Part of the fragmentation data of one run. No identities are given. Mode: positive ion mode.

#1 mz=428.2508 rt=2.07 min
m/z 86.090 I 60
m/z 98.090 I 9
m/z 116.066 I 12
m/z 130.045 I 12
m/z 133.055 I 10
m/z 141.135 I 11
m/z 147.073 I 15
m/z 155.113 I 16
m/z 169.130 I 24
m/z 183.110 I 9
m/z 183.146 I 10
m/z 197.126 I 63
m/z 198.129 I 9
m/z 203.101 I 11
m/z 244.128 I 100
m/z 296.196 I 26
m/z 330.197 I 15
m/z 428.248 I 18

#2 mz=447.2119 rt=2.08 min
m/z 84.035 I 5
m/z 86.086 I 35
m/z 104.044 I 37
m/z 130.042 I 5
m/z 147.068 I 7
m/z 181.088 I 9
m/z 183.140 I 39
m/z 184.143 I 5
m/z 201.097 I 25
m/z 211.134 I 18
m/z 219.124 I 16
m/z 229.091 I 30
m/z 230.092 I 4
m/z 316.175 I 60
m/z 317.179 I 8
m/z 342.172 I 42
m/z 343.175 I 8
m/z 447.212 I 100

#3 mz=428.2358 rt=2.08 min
m/z 86.086 I 41
m/z 98.087 I 12
m/z 110.061 I 11
m/z 133.052 I 15
m/z 147.068 I 19
m/z 155.107 I 16
m/z 169.125 I 23
m/z 183.105 I 9
m/z 183.141 I 10
m/z 197.119 I 62
m/z 203.094 I 32
m/z 211.134 I 9
m/z 232.120 I 11
m/z 244.119 I 100
m/z 268.194 I 11
m/z 296.185 I 17
m/z 330.191 I 12
m/z 428.233 I 14

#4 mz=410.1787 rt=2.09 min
m/z 86.087 I 17
m/z 88.030 I 5
m/z 110.062 I 4
m/z 116.063 I 3
m/z 120.073 I 6
m/z 136.068 I 10
m/z 141.094 I 4
m/z 156.093 I 10
m/z 165.045 I 5
m/z 182.072 I 17
m/z 199.134 I 4
m/z 201.114 I 100
m/z 202.118 I 5
m/z 213.114 I 53
m/z 214.118 I 5
m/z 229.108 I 16

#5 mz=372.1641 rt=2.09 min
m/z 84.035 I 25
m/z 84.072 I 30
m/z 86.087 I 100
m/z 88.029 I 8
m/z 102.045 I 41
m/z 110.063 I 28
m/z 129.091 I 19
m/z 130.040 I 17
m/z 148.052 I 54
m/z 157.092 I 10
m/z 163.095 I 9
m/z 183.141 I 11
m/z 185.079 I 9
m/z 197.121 I 67
m/z 198.119 I 11
m/z 233.119 I 10
m/z 243.127 I 8
m/z 372.165 I 10

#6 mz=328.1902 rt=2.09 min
m/z 86.081 I 28
m/z 116.054 I 100
m/z 117.057 I 5
m/z 183.128 I 4
m/z 185.144 I 78
m/z 186.147 I 8
m/z 211.122 I 3
m/z 213.137 I 45
m/z 214.141 I 6
m/z 229.130 I 14

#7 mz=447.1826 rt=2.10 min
m/z 86.081 I 41
m/z 102.038 I 5
m/z 104.036 I 32
m/z 130.033 I 4
m/z 147.059 I 7
m/z 181.076 I 7
m/z 183.128 I 25
m/z 201.083 I 22
m/z 211.121 I 18
m/z 219.110 I 14
m/z 229.076 I 37
m/z 247.086 I 5
m/z 316.155 I 70
m/z 317.159 I 8
m/z 342.150 I 44
m/z 343.151 I 6
m/z 366.166 I 4
m/z 447.183 I 100

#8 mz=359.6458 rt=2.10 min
m/z 86.081 I 16
m/z 104.036 I 18
m/z 106.033 I 55
m/z 112.069 I 17
m/z 129.084 I 11
m/z 183.106 I 17
m/z 183.126 I 19
m/z 188.073 I 70
m/z 200.128 I 21
m/z 202.068 I 27
m/z 213.065 I 21
m/z 227.089 I 15
m/z 255.081 I 12
m/z 272.108 I 100
m/z 273.112 I 15
m/z 293.133 I 20
m/z 315.145 I 79
m/z 316.147 I 13

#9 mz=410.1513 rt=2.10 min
m/z 84.029 I 6
m/z 84.064 I 4
m/z 86.081 I 28
m/z 88.024 I 5
m/z 110.054 I 4
m/z 116.054 I 6
m/z 123.028 I 4
m/z 136.057 I 13
m/z 141.083 I 6
m/z 156.084 I 22
m/z 165.037 I 7
m/z 182.060 I 13
m/z 183.093 I 4
m/z 201.101 I 100
m/z 202.105 I 6
m/z 213.101 I 42
m/z 214.104 I 5
m/z 229.095 I 21

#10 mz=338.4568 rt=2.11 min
m/z 84.023 I 9
m/z 84.060 I 45
m/z 86.076 I 15
m/z 110.048 I 100
m/z 120.056 I 29
m/z 129.075 I 27
m/z 130.059 I 16
m/z 147.085 I 23
m/z 217.094 I 14
m/z 226.089 I 24
m/z 226.116 I 10
m/z 240.086 I 16
m/z 244.123 I 77
m/z 245.088 I 11
m/z 266.115 I 12
m/z 274.108 I 12
m/z 298.106 I 10
m/z 312.102 I 12

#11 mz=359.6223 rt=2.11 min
m/z 86.075 I 82
m/z 88.018 I 17
m/z 106.026 I 81
m/z 110.049 I 37
m/z 129.077 I 17
m/z 156.048 I 36
m/z 183.116 I 79
m/z 188.060 I 63
m/z 200.114 I 34
m/z 202.057 I 31
m/z 211.106 I 34
m/z 227.069 I 18
m/z 255.067 I 18
m/z 263.098 I 25
m/z 272.090 I 100
m/z 293.114 I 28
m/z 312.110 I 76
m/z 315.126 I 94

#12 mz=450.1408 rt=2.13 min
m/z 86.069 I 31
m/z 164.065 I 15
m/z 194.071 I 15
m/z 212.077 I 16
m/z 215.087 I 18
m/z 230.084 I 66
m/z 253.058 I 27
m/z 261.064 I 15
m/z 288.124 I 12
m/z 366.117 I 100
m/z 367.122 I 19
m/z 378.114 I 66
m/z 379.120 I 17
m/z 396.122 I 73
m/z 397.126 I 11
m/z 414.127 I 13
m/z 432.134 I 31
m/z 450.140 I 10

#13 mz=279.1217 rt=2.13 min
m/z 84.018 I 6
m/z 84.055 I 32
m/z 86.070 I 26
m/z 87.071 I 3
m/z 101.077 I 5
m/z 116.038 I 100
m/z 117.043 I 6
m/z 120.048 I 7
m/z 129.068 I 67
m/z 130.070 I 6
m/z 183.106 I 5
m/z 199.105 I 3
m/z 208.108 I 8
m/z 210.109 I 3
m/z 230.096 I 22
m/z 231.100 I 3
m/z 256.105 I 7
m/z 270.117 I 4

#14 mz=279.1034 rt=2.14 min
m/z 84.012 I 7
m/z 84.049 I 35
m/z 86.064 I 18
m/z 116.031 I 100
m/z 117.034 I 6
m/z 120.040 I 5
m/z 129.059 I 50
m/z 183.090 I 4
m/z 185.107 I 5
m/z 208.095 I 8
m/z 210.096 I 4
m/z 212.076 I 4
m/z 229.085 I 4
m/z 230.080 I 26
m/z 231.083 I 4
m/z 256.087 I 6
m/z 270.102 I 3

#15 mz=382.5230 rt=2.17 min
m/z 84.001 I 26
m/z 84.037 I 18
m/z 102.005 I 18
m/z 110.018 I 35
m/z 129.043 I 10
m/z 147.046 I 17
m/z 155.023 I 15
m/z 167.007 I 39
m/z 185.011 I 15
m/z 194.991 I 28
m/z 195.975 I 30
m/z 217.035 I 23
m/z 244.061 I 100
m/z 258.962 I 26
m/z 266.009 I 14
m/z 276.966 I 11
m/z 315.018 I 18
m/z 363.022 I 28

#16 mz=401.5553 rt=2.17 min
m/z 84.002 I 10
m/z 84.038 I 37
m/z 86.052 I 22
m/z 129.042 I 26
m/z 129.990 I 10
m/z 136.013 I 37
m/z 147.009 I 28
m/z 155.050 I 7
m/z 157.061 I 6
m/z 183.034 I 6
m/z 183.071 I 7
m/z 197.042 I 13
m/z 227.004 I 14
m/z 233.029 I 6
m/z 244.024 I 100
m/z 245.025 I 6
m/z 299.080 I 25
m/z 396.092 I 9

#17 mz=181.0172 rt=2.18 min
m/z 84.004 I 1
m/z 98.007 I 1
m/z 98.036 I 1
m/z 111.914 I 1
m/z 114.003 I 1
m/z 125.012 I 15
m/z 126.016 I 2
m/z 135.032 I 1
m/z 136.014 I 1
m/z 153.034 I 3
m/z 154.034 I 2
m/z 159.896 I 1
m/z 178.997 I 1
m/z 181.017 I 100

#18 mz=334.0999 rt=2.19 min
m/z 84.053 I 4
m/z 86.070 I 15
m/z 110.041 I 5
m/z 120.048 I 15
m/z 129.070 I 4
m/z 141.066 I 32
m/z 142.069 I 4
m/z 166.044 I 5
m/z 169.056 I 38
m/z 188.026 I 5
m/z 217.083 I 3
m/z 263.078 I 100
m/z 264.082 I 14
m/z 334.100 I 23

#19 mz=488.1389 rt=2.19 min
m/z 86.069 I 17
m/z 116.039 I 10
m/z 120.048 I 50
m/z 130.016 I 10
m/z 147.039 I 23
m/z 216.072 I 22
m/z 217.082 I 57
m/z 244.073 I 93
m/z 245.072 I 96
m/z 246.072 I 11
m/z 291.103 I 13
m/z 311.125 I 11
m/z 341.104 I 84
m/z 342.105 I 12
m/z 387.136 I 10
m/z 406.141 I 23
m/z 486.181 I 22
m/z 488.140 I 100

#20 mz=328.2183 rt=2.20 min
m/z 86.089 I 25
m/z 104.045 I 4
m/z 110.065 I 4
m/z 116.063 I 25
m/z 169.127 I 10
m/z 175.085 I 3
m/z 183.144 I 6
m/z 185.160 I 22
m/z 197.124 I 17
m/z 211.138 I 5
m/z 213.155 I 11
m/z 215.134 I 34
m/z 216.136 I 4
m/z 229.150 I 100
m/z 230.153 I 16
m/z 244.160 I 4
m/z 328.217 I 28

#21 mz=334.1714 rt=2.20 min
m/z 86.088 I 90
m/z 110.065 I 10
m/z 118.079 I 13
m/z 120.074 I 11
m/z 141.096 I 16
m/z 142.116 I 10
m/z 169.092 I 17
m/z 173.121 I 9
m/z 187.139 I 68
m/z 201.118 I 8
m/z 215.134 I 69
m/z 216.136 I 10
m/z 219.129 I 100
m/z 220.132 I 14
m/z 263.135 I 44
m/z 264.138 I 9
m/z 332.211 I 8
m/z 334.172 I 14

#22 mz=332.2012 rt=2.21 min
m/z 86.085 I 73
m/z 118.075 I 9
m/z 142.112 I 8
m/z 173.118 I 7
m/z 187.132 I 65
m/z 188.135 I 6
m/z 197.116 I 7
m/z 201.110 I 6
m/z 215.127 I 83
m/z 216.129 I 11
m/z 219.121 I 100
m/z 220.124 I 9
m/z 221.090 I 4
m/z 249.084 I 5
m/z 263.125 I 10
m/z 306.103 I 5
m/z 314.192 I 7
m/z 332.200 I 9

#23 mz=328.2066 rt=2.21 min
m/z 86.085 I 16
m/z 116.060 I 10
m/z 169.123 I 10
m/z 185.152 I 6
m/z 197.117 I 14
m/z 213.148 I 4
m/z 215.126 I 16
m/z 229.142 I 100
m/z 230.144 I 13
m/z 328.206 I 27

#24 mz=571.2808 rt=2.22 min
m/z 86.085 I 5
m/z 110.060 I 4
m/z 120.070 I 7
m/z 213.074 I 3
m/z 215.127 I 19
m/z 217.117 I 5
m/z 230.101 I 100
m/z 231.104 I 10
m/z 243.120 I 13
m/z 245.115 I 8
m/z 314.156 I 7
m/z 329.166 I 7
m/z 331.145 I 7
m/z 342.185 I 6
m/z 428.194 I 7
m/z 571.280 I 5

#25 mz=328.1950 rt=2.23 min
m/z 86.082 I 3
m/z 169.116 I 10
m/z 185.147 I 4
m/z 197.110 I 13
m/z 229.134 I 100
m/z 230.137 I 11
m/z 328.195 I 24

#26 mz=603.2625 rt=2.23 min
m/z 130.034 I 6
m/z 136.060 I 10
m/z 147.060 I 16
m/z 169.116 I 9
m/z 197.110 I 8
m/z 227.082 I 3
m/z 233.107 I 6
m/z 244.107 I 63
m/z 245.110 I 7
m/z 261.100 I 3
m/z 360.162 I 4
m/z 407.158 I 11
m/z 408.162 I 2
m/z 504.203 I 7
m/z 603.263 I 100

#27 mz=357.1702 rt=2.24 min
m/z 84.027 I 77
m/z 84.063 I 52
m/z 86.079 I 100
m/z 102.037 I 30
m/z 115.068 I 29
m/z 129.082 I 98
m/z 130.030 I 30
m/z 148.039 I 79
m/z 181.108 I 10
m/z 183.125 I 15
m/z 198.097 I 14
m/z 210.133 I 11
m/z 213.120 I 16
m/z 226.090 I 65
m/z 228.141 I 14
m/z 261.112 I 14
m/z 339.163 I 26
m/z 342.209 I 15

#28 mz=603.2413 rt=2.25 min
m/z 130.030 I 5
m/z 136.055 I 9
m/z 147.055 I 17
m/z 169.110 I 9
m/z 197.103 I 10
m/z 227.074 I 4
m/z 233.099 I 6
m/z 244.099 I 61
m/z 245.102 I 7
m/z 261.090 I 3
m/z 360.149 I 5
m/z 407.144 I 9
m/z 408.149 I 2
m/z 457.191 I 2
m/z 504.185 I 5
m/z 603.241 I 100

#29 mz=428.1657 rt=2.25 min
m/z 84.027 I 29
m/z 86.079 I 35
m/z 101.052 I 21
m/z 104.035 I 14
m/z 110.052 I 59
m/z 155.071 I 17
m/z 166.038 I 22
m/z 183.124 I 19
m/z 217.090 I 50
m/z 252.050 I 14
m/z 266.092 I 19
m/z 269.073 I 47
m/z 296.125 I 23
m/z 314.134 I 22
m/z 363.135 I 17
m/z 366.129 I 18
m/z 380.126 I 100
m/z 397.117 I 24

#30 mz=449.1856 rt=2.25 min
m/z 86.079 I 11
m/z 106.031 I 4
m/z 110.053 I 11
m/z 120.061 I 4
m/z 136.055 I 8
m/z 143.097 I 6
m/z 155.070 I 6
m/z 171.089 I 5
m/z 187.083 I 7
m/z 235.086 I 5
m/z 244.100 I 4
m/z 266.092 I 8
m/z 278.117 I 9
m/z 279.100 I 100
m/z 280.103 I 13
m/z 296.125 I 4
m/z 419.669 I 12
m/z 420.170 I 6

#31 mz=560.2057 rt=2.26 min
m/z 86.076 I 6
m/z 203.069 I 13
m/z 217.083 I 100
m/z 218.085 I 10
m/z 231.060 I 26
m/z 330.151 I 9
m/z 344.128 I 10
m/z 560.204 I 3

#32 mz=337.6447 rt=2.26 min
m/z 84.060 I 55
m/z 86.076 I 13
m/z 110.048 I 10
m/z 116.047 I 100
m/z 120.057 I 5
m/z 129.078 I 37
m/z 136.051 I 43
m/z 155.090 I 7
m/z 172.110 I 5
m/z 181.102 I 14
m/z 182.098 I 9
m/z 183.083 I 7
m/z 183.117 I 9
m/z 233.092 I 7
m/z 261.082 I 7
m/z 281.152 I 8
m/z 299.161 I 31
m/z 316.100 I 5

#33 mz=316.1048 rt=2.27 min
m/z 86.073 I 6
m/z 104.027 I 19
m/z 112.060 I 12
m/z 157.074 I 4
m/z 183.086 I 13
m/z 183.112 I 5
m/z 188.056 I 25
m/z 195.038 I 5
m/z 200.111 I 16
m/z 202.051 I 7
m/z 213.045 I 10
m/z 227.069 I 8
m/z 229.110 I 40
m/z 230.113 I 5
m/z 255.057 I 6
m/z 272.082 I 100
m/z 273.085 I 13
m/z 292.106 I 4

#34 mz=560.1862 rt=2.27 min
m/z 86.073 I 10
m/z 140.040 I 5
m/z 203.062 I 18
m/z 217.075 I 100
m/z 218.078 I 10
m/z 231.052 I 26
m/z 232.054 I 3
m/z 243.088 I 5
m/z 330.139 I 9
m/z 344.117 I 9
m/z 560.185 I 4

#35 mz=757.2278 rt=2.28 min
m/z 157.064 I 22
m/z 185.054 I 13
m/z 195.072 I 4
m/z 199.068 I 8
m/z 215.096 I 2
m/z 227.058 I 15
m/z 264.085 I 4
m/z 282.090 I 5
m/z 324.094 I 8
m/z 340.123 I 3
m/z 411.110 I 7
m/z 524.171 I 9
m/z 525.176 I 2
m/z 573.178 I 5
m/z 638.190 I 3
m/z 670.209 I 3
m/z 740.211 I 2
m/z 757.228 I 100

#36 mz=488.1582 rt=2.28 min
m/z 86.073 I 36
m/z 120.053 I 55
m/z 147.045 I 22
m/z 155.049 I 22
m/z 169.099 I 35
m/z 197.089 I 39
m/z 216.080 I 42
m/z 217.091 I 63
m/z 243.087 I 68
m/z 244.082 I 100
m/z 245.080 I 90
m/z 316.126 I 37
m/z 339.175 I 35
m/z 341.118 I 78
m/z 367.164 I 24
m/z 454.168 I 55
m/z 486.200 I 25
m/z 488.160 I 90

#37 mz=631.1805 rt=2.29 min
m/z 112.056 I 3
m/z 120.048 I 2
m/z 129.069 I 5
m/z 147.040 I 4
m/z 183.080 I 8
m/z 200.103 I 2
m/z 213.038 I 3
m/z 227.060 I 7
m/z 229.101 I 7
m/z 244.073 I 16
m/z 245.075 I 2
m/z 255.050 I 6
m/z 272.073 I 7
m/z 358.073 I 2
m/z 375.095 I 2
m/z 391.109 I 2
m/z 518.121 I 2
m/z 631.181 I 100

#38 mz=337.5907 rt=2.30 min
m/z 84.015 I 8
m/z 130.011 I 19
m/z 136.036 I 13
m/z 143.076 I 82
m/z 144.080 I 7
m/z 147.035 I 24
m/z 171.065 I 17
m/z 227.042 I 13
m/z 233.066 I 24
m/z 244.064 I 100
m/z 245.067 I 12
m/z 261.054 I 13
m/z 268.096 I 4

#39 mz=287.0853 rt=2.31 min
m/z 84.051 I 3
m/z 86.067 I 4
m/z 110.037 I 5
m/z 112.052 I 11
m/z 113.038 I 5
m/z 116.035 I 100
m/z 117.037 I 5
m/z 120.046 I 10
m/z 127.048 I 15
m/z 142.056 I 23
m/z 155.035 I 7
m/z 157.064 I 6
m/z 169.060 I 16
m/z 186.084 I 17
m/z 197.050 I 5
m/z 214.072 I 59
m/z 215.078 I 8
m/z 217.074 I 3

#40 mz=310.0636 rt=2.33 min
m/z 84.046 I 18
m/z 104.012 I 82
m/z 105.014 I 4
m/z 106.008 I 4
m/z 120.036 I 19
m/z 129.054 I 11
m/z 130.039 I 12
m/z 147.060 I 16
m/z 199.049 I 3
m/z 217.060 I 16
m/z 226.079 I 10
m/z 244.083 I 100
m/z 245.067 I 13
m/z 286.071 I 7
m/z 300.072 I 4

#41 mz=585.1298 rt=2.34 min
m/z 86.061 I 14
m/z 101.031 I 4
m/z 131.070 I 8
m/z 183.049 I 4
m/z 197.061 I 7
m/z 198.057 I 4
m/z 199.040 I 12
m/z 225.047 I 4
m/z 226.042 I 8
m/z 227.026 I 12
m/z 229.041 I 8
m/z 242.068 I 14
m/z 325.077 I 4
m/z 344.067 I 100
m/z 345.069 I 16
m/z 438.125 I 4
m/z 486.095 I 7
m/z 585.130 I 44

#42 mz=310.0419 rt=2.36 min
m/z 84.004 I 5
m/z 84.040 I 15
m/z 86.055 I 4
m/z 104.005 I 92
m/z 105.006 I 4
m/z 106.001 I 5
m/z 116.019 I 6
m/z 120.027 I 20
m/z 129.046 I 13
m/z 130.030 I 9
m/z 147.050 I 21
m/z 199.034 I 4
m/z 217.046 I 16
m/z 226.062 I 11
m/z 244.066 I 100
m/z 245.047 I 22
m/z 251.021 I 5
m/z 286.050 I 7

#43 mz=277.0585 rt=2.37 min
m/z 84.003 I 55
m/z 84.041 I 15
m/z 86.055 I 85
m/z 87.057 I 8
m/z 98.015 I 11
m/z 115.034 I 9
m/z 129.046 I 11
m/z 129.993 I 49
m/z 147.013 I 22
m/z 169.061 I 20
m/z 183.073 I 41
m/z 190.061 I 8
m/z 197.047 I 12
m/z 211.057 I 100
m/z 212.060 I 9
m/z 227.009 I 39
m/z 244.030 I 58
m/z 245.034 I 10

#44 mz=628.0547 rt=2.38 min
m/z 127.026 I 9
m/z 141.036 I 5
m/z 155.010 I 16
m/z 159.004 I 3
m/z 169.021 I 3
m/z 186.040 I 11
m/z 186.987 I 4
m/z 197.039 I 4
m/z 214.023 I 4
m/z 243.027 I 5
m/z 256.016 I 4
m/z 283.999 I 14
m/z 415.037 I 100
m/z 416.040 I 19
m/z 628.055 I 9

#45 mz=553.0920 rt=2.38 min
m/z 86.052 I 8
m/z 116.015 I 5
m/z 120.023 I 13
m/z 129.989 I 7
m/z 136.012 I 14
m/z 147.008 I 19
m/z 169.058 I 5
m/z 183.067 I 11
m/z 211.050 I 12
m/z 227.002 I 4
m/z 244.021 I 100
m/z 245.005 I 75
m/z 246.007 I 6
m/z 283.019 I 6
m/z 310.075 I 6
m/z 343.048 I 7
m/z 440.056 I 5
m/z 553.091 I 76

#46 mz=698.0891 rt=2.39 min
m/z 143.049 I 13
m/z 171.032 I 15
m/z 183.063 I 81
m/z 211.046 I 46
m/z 215.038 I 13
m/z 217.018 I 72
m/z 268.043 I 14
m/z 294.048 I 13
m/z 312.049 I 61
m/z 313.050 I 11
m/z 318.021 I 31
m/z 383.054 I 10
m/z 482.076 I 89
m/z 483.081 I 21
m/z 528.061 I 100
m/z 529.064 I 28
m/z 695.091 I 13
m/z 698.087 I 38

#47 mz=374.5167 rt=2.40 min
m/z 83.999 I 9
m/z 84.035 I 7
m/z 102.002 I 9
m/z 103.999 I 11
m/z 120.021 I 6
m/z 129.038 I 7
m/z 130.022 I 7
m/z 147.041 I 13
m/z 167.002 I 63
m/z 168.004 I 5
m/z 185.005 I 32
m/z 214.985 I 12
m/z 217.032 I 18
m/z 226.049 I 8
m/z 232.987 I 41
m/z 242.967 I 6
m/z 244.052 I 100
m/z 245.036 I 16

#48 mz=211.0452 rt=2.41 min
m/z 86.049 I 13
m/z 98.009 I 4
m/z 111.970 I 1
m/z 114.033 I 2
m/z 127.024 I 1
m/z 137.003 I 1
m/z 138.060 I 4
m/z 139.064 I 1
m/z 152.994 I 1
m/z 153.998 I 10
m/z 154.999 I 1
m/z 155.079 I 3
m/z 166.044 I 1
m/z 183.062 I 11
m/z 184.067 I 2
m/z 194.023 I 1
m/z 211.045 I 100

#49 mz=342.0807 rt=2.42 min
m/z 86.050 I 10
m/z 183.062 I 8
m/z 211.045 I 10
m/z 229.048 I 100
m/z 230.050 I 12
m/z 342.080 I 24

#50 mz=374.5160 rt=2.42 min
m/z 83.998 I 17
m/z 84.034 I 11
m/z 102.001 I 14
m/z 103.999 I 12
m/z 120.020 I 13
m/z 121.998 I 8
m/z 129.038 I 12
m/z 130.021 I 10
m/z 147.041 I 21
m/z 167.001 I 76
m/z 185.004 I 36
m/z 214.984 I 14
m/z 217.031 I 20
m/z 226.049 I 8
m/z 232.987 I 49
m/z 244.052 I 100
m/z 245.016 I 13
m/z 245.051 I 12

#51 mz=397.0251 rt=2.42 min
m/z 83.999 I 6
m/z 86.049 I 22
m/z 116.011 I 14
m/z 120.021 I 7
m/z 157.058 I 7
m/z 171.032 I 8
m/z 183.061 I 26
m/z 185.040 I 18
m/z 215.038 I 9
m/z 229.047 I 100
m/z 230.048 I 9
m/z 238.006 I 9
m/z 265.990 I 61
m/z 284.064 I 10
m/z 286.045 I 7
m/z 351.040 I 78
m/z 352.040 I 13
m/z 397.026 I 8

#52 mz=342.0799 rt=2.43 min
m/z 86.050 I 14
m/z 183.062 I 11
m/z 211.045 I 12
m/z 229.047 I 100
m/z 230.049 I 12
m/z 342.080 I 23

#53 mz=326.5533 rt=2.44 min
m/z 83.998 I 7
m/z 86.050 I 35
m/z 129.985 I 14
m/z 147.004 I 22
m/z 169.052 I 22
m/z 185.077 I 42
m/z 186.079 I 5
m/z 191.056 I 4
m/z 197.035 I 16
m/z 211.044 I 3
m/z 213.059 I 18
m/z 226.996 I 16
m/z 244.015 I 100
m/z 245.017 I 13
m/z 310.068 I 14

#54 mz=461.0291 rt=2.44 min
m/z 157.021 I 11
m/z 205.003 I 15
m/z 229.047 I 100
m/z 230.049 I 10
m/z 232.986 I 4

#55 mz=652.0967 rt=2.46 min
m/z 86.049 I 3
m/z 129.984 I 5
m/z 147.004 I 15
m/z 169.051 I 14
m/z 185.075 I 10
m/z 197.034 I 10
m/z 213.058 I 11
m/z 226.995 I 4
m/z 244.014 I 100
m/z 245.016 I 12
m/z 310.067 I 10
m/z 381.108 I 4
m/z 409.090 I 16
m/z 410.092 I 4
m/z 440.044 I 39
m/z 441.047 I 9
m/z 652.096 I 20

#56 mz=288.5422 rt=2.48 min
m/z 86.049 I 29
m/z 110.014 I 100
m/z 111.016 I 6
m/z 116.011 I 86
m/z 117.013 I 5
m/z 137.996 I 4
m/z 161.030 I 5
m/z 178.047 I 20
m/z 183.060 I 3
m/z 223.049 I 44
m/z 224.051 I 5
m/z 251.030 I 54
m/z 252.033 I 8

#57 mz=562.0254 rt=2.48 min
m/z 103.998 I 12
m/z 130.020 I 9
m/z 140.995 I 3
m/z 175.022 I 7
m/z 185.003 I 11
m/z 203.005 I 7
m/z 229.045 I 100
m/z 230.048 I 11
m/z 315.983 I 9
m/z 360.025 I 16
m/z 361.029 I 3
m/z 562.026 I 4

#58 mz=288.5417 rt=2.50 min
m/z 83.013 I 4
m/z 86.048 I 24
m/z 110.014 I 100
m/z 111.016 I 4
m/z 116.010 I 78
m/z 117.013 I 5
m/z 161.030 I 4
m/z 178.047 I 24
m/z 183.059 I 4
m/z 223.048 I 35
m/z 224.050 I 5
m/z 251.030 I 45
m/z 252.035 I 7

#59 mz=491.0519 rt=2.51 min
m/z 120.018 I 5
m/z 136.007 I 20
m/z 217.028 I 4
m/z 229.044 I 100
m/z 230.047 I 11
m/z 235.031 I 11
m/z 245.010 I 4
m/z 263.013 I 5
m/z 344.018 I 11
m/z 373.993 I 3

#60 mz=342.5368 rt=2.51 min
m/z 86.049 I 73
m/z 87.007 I 7
m/z 102.000 I 6
m/z 132.992 I 20
m/z 183.060 I 7
m/z 185.073 I 14
m/z 197.031 I 9
m/z 211.040 I 6
m/z 212.984 I 60
m/z 213.057 I 7
m/z 214.043 I 11
m/z 215.035 I 42
m/z 229.044 I 28
m/z 230.002 I 55
m/z 231.007 I 6
m/z 243.017 I 100
m/z 244.021 I 14
m/z 340.022 I 7

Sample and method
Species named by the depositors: Homo sapiens
Acquired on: maXis
Sample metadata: material: culture supernatant; method: C18 reverse phase, positive ESI, maXis Impact HD; setting: aerobic; strain: Staphylococcus epidermidis NIHLM067; medium: tryptic soy broth; extract: SPE, 100% methanol elution
Data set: HMP cultures full set
Keywords: bacteria, cultures, gut
MassIVE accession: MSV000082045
